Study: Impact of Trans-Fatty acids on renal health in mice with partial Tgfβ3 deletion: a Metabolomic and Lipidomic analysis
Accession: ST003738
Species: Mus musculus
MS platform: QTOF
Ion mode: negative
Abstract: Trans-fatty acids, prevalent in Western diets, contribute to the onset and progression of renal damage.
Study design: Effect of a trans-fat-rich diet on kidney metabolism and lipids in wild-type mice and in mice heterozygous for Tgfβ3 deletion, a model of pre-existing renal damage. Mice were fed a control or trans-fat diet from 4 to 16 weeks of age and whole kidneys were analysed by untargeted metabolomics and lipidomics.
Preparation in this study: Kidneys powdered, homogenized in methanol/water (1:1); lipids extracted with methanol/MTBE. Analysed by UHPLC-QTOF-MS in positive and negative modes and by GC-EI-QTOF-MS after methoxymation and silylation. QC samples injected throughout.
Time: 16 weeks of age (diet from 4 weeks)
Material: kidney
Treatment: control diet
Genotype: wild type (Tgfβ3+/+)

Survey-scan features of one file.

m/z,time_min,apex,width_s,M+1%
391.225,2.88,2.2e3,11,24
331.028,2.88,1.6e3,185,-
620.357,2.90,2.0e3,17,39
469.239,2.90,1.3e3,8,-
522.193,2.91,2.9e3,8,36
528.310,2.91,2.1e3,7,32
682.393,2.91,1.6e3,13,-
576.331,2.93,1.6e3,9,-
650.369,2.93,1.6e3,19,49
578.219,2.93,1.4e3,10,45
493.239,2.93,1.1e3,6,-
546.282,2.95,1.9e3,8,-
634.371,2.95,1.6e3,23,34
664.383,2.96,2.4e3,16,-
281.249,2.96,2.0e3,12,-
297.244,2.96,1.3e3,8,-
696.408,2.98,1.6e3,14,45
522.284,2.98,1.4e3,19,-
176.950,2.98,1.1e3,22,-
271.228,3.00,1.9e3,13,-
698.424,3.00,1.6e3,28,-
680.379,3.00,1.4e3,18,51
138.945,3.00,1.1e3,67,-
363.177,3.00,1.0e3,12,-
685.403,3.03,3.6e3,8,38
423.253,3.03,2.8e3,14,24
667.399,3.03,1.1e3,15,-
552.331,3.05,2.8e3,10,35
184.950,3.05,2.4e3,306,-
506.325,3.05,1.6e3,12,40
639.395,3.05,1.1e3,5,-
152.902,3.08,1.8e3,96,-
281.967,3.08,1.3e3,159,-
119.010,3.10,1.2e3,7,-
225.919,3.10,1.1e3,15,-
592.360,3.11,1.1e3,14,-
330.979,3.11,1.0e3,19,-
528.310,3.13,1.8e3,8,-
323.128,3.13,1.2e3,164,-
466.296,3.15,1.0e3,8,-
